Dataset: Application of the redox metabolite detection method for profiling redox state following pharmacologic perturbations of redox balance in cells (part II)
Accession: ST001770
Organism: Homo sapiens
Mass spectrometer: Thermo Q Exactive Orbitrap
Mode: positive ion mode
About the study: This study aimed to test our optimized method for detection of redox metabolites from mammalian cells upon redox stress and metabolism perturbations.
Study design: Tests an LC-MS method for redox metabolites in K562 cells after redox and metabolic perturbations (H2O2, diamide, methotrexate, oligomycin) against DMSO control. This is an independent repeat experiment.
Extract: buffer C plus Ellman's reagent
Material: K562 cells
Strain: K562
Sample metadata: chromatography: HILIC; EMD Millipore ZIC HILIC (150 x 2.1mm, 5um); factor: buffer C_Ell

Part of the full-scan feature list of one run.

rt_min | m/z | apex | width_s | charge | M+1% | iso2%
14.03 | 70.065 | 5.5e5 | 11 | - | - | -
14.03 | 710.363 | 2.7e5 | 13 | - | - | -
14.03 | 659.592 | 2.0e5 | 9 | - | - | -
14.03 | 469.189 | 1.6e5 | 30 | - | - | -
14.03 | 415.175 | 1.6e5 | 15 | - | - | -
14.03 | 198.097 | 7.1e4 | 17 | - | - | -
14.06 | 175.087 | 1.2e5 | 9 | - | - | -
14.06 | 610.181 | 1.2e5 | 9 | - | - | -
14.10 | 387.210 | 5.4e5 | 28 | - | - | -
14.10 | 643.299 | 2.2e5 | 24 | - | - | -
14.10 | 817.408 | 2.0e5 | 17 | - | - | -
14.10 | 73.063 | 1.6e5 | 11 | - | - | -
14.10 | 358.184 | 1.1e5 | 26 | - | - | -
14.10 | 220.133 | 8.6e4 | 9 | - | - | -
14.14 | 175.129 | 7.3e5 | 22 | - | - | -
14.14 | 175.145 | 2.7e5 | 11 | - | - | -
14.14 | 175.101 | 2.7e5 | 22 | 3 | 47 | -
14.14 | 114.102 | 2.2e5 | 19 | - | - | -
14.14 | 561.287 | 1.9e5 | 17 | - | - | -
14.14 | 213.065 | 1.8e5 | 33 | - | - | -
14.14 | 174.803 | 1.8e5 | 13 | - | - | -
14.14 | 659.669 | 1.7e5 | 11 | - | - | -
14.14 | 235.097 | 1.5e5 | 33 | - | - | -
14.14 | 428.249 | 1.1e5 | 9 | - | - | -
14.14 | 150.112 | 8.3e4 | 194 | - | - | -
14.17 | 719.434 | 7.7e5 | 17 | 1 | 28 | -
14.17 | 697.452 | 7.4e5 | 13 | 1 | 32 | -
14.17 | 219.108 | 7.3e5 | 17 | - | - | -
14.17 | 710.075 | 5.6e5 | 15 | - | - | -
14.17 | 157.108 | 5.4e5 | 26 | - | - | -
14.17 | 292.197 | 3.6e5 | 24 | - | - | -
14.17 | 368.195 | 2.1e5 | 28 | - | - | -
14.17 | 893.544 | 1.8e5 | 13 | - | - | -
14.17 | 871.561 | 1.8e5 | 9 | - | - | -
14.17 | 741.414 | 1.6e5 | 17 | - | - | -
14.17 | 462.146 | 1.4e5 | 526 | - | - | -
14.17 | 735.399 | 1.3e5 | 17 | - | - | -
14.17 | 87.079 | 1.2e5 | 13 | - | - | -
14.17 | 330.008 | 8.1e4 | 15 | - | - | -
14.17 | 115.086 | 7.9e4 | 15 | - | - | -
14.21 | 545.324 | 7.9e5 | 19 | 1 | 22 | -
14.21 | 175.057 | 5.2e5 | 19 | - | - | -
14.21 | 175.131 | 5.0e5 | 19 | - | - | -
14.21 | 567.306 | 3.6e5 | 24 | - | - | -
14.21 | 175.104 | 3.3e5 | 15 | 3 | 38 | -
14.21 | 254.092 | 2.2e5 | 39 | - | - | -
14.21 | 359.238 | 1.5e5 | 22 | - | - | -
14.21 | 213.074 | 1.5e5 | 35 | - | - | -
14.21 | 112.087 | 1.3e5 | 26 | - | - | -
14.21 | 665.279 | 1.1e5 | 17 | - | - | -
14.21 | 184.124 | 1.1e5 | 13 | - | - | -
14.24 | 387.176 | 2.0e5 | 22 | - | - | -
14.24 | 388.201 | 2.0e5 | 19 | - | - | -
14.24 | 147.162 | 1.4e5 | 334 | - | - | -
14.24 | 252.996 | 1.2e5 | 214 | - | - | -
14.24 | 356.157 | 1.0e5 | 20 | - | - | -
14.24 | 235.169 | 9.7e4 | 284 | - | - | -
14.24 | 180.074 | 7.6e4 | 22 | - | - | -
14.24 | 125.090 | 7.3e4 | 124 | - | - | -
14.24 | 84.044 | 6.7e4 | 120 | - | - | -
14.24 | 114.055 | 6.1e4 | 19 | - | - | -
14.28 | 714.727 | 3.4e5 | 13 | - | - | -
14.28 | 198.104 | 2.1e5 | 35 | - | - | -
14.28 | 714.891 | 1.9e5 | 20 | - | - | -
14.28 | 231.076 | 1.2e5 | 33 | - | - | -
14.28 | 409.158 | 1.2e5 | 30 | - | - | -
14.28 | 710.504 | 9.8e4 | 15 | - | - | -
14.28 | 213.093 | 6.6e4 | 9 | - | - | -
14.28 | 839.391 | 6.0e4 | 11 | - | - | -
14.32 | 393.193 | 5.2e5 | 30 | - | - | -
14.32 | 179.090 | 2.6e5 | 39 | - | - | -
14.32 | 371.199 | 2.1e5 | 24 | - | - | -
14.32 | 710.362 | 1.8e5 | 17 | - | - | -
14.32 | 491.171 | 1.8e5 | 30 | - | - | -
14.32 | 175.093 | 1.7e5 | 11 | - | - | -
14.32 | 589.286 | 8.9e4 | 9 | - | - | -
14.32 | 120.102 | 6.2e4 | 13 | - | - | -
14.35 | 238.114 | 2.1e5 | 37 | - | - | -
14.35 | 415.175 | 1.4e5 | 15 | - | - | -
14.35 | 393.181 | 1.2e5 | 28 | - | - | -
14.35 | 130.142 | 9.8e4 | 151 | - | - | -
14.35 | 237.080 | 8.5e4 | 17 | - | - | -
14.35 | 687.258 | 6.6e4 | 9 | - | - | -
14.35 | 177.113 | 6.5e4 | 13 | - | - | -
14.39 | 175.179 | 2.4e5 | 11 | - | - | -
14.39 | 508.002 | 1.1e5 | 96 | - | - | -
14.39 | 82.014 | 8.7e4 | 273 | - | - | -
14.39 | 779.610 | 8.5e4 | 13 | - | - | -
14.39 | 659.592 | 7.2e4 | 9 | - | - | -
14.39 | 235.047 | 6.6e4 | 15 | - | - | -
14.39 | 428.274 | 6.6e4 | 258 | - | - | -
14.39 | 253.058 | 6.5e4 | 15 | - | - | -
14.39 | 513.153 | 6.4e4 | 9 | - | - | -
14.39 | 371.100 | 6.1e4 | 24 | - | - | -
14.39 | 311.042 | 5.4e4 | 13 | - | - | -
14.39 | 174.128 | 5.1e4 | 13 | - | - | -
14.39 | 295.064 | 5.1e4 | 15 | - | - | -
14.43 | 219.082 | 7.9e5 | 24 | - | - | -
14.43 | 295.077 | 2.1e5 | 22 | - | - | -
14.43 | 241.064 | 1.2e5 | 17 | - | - | -
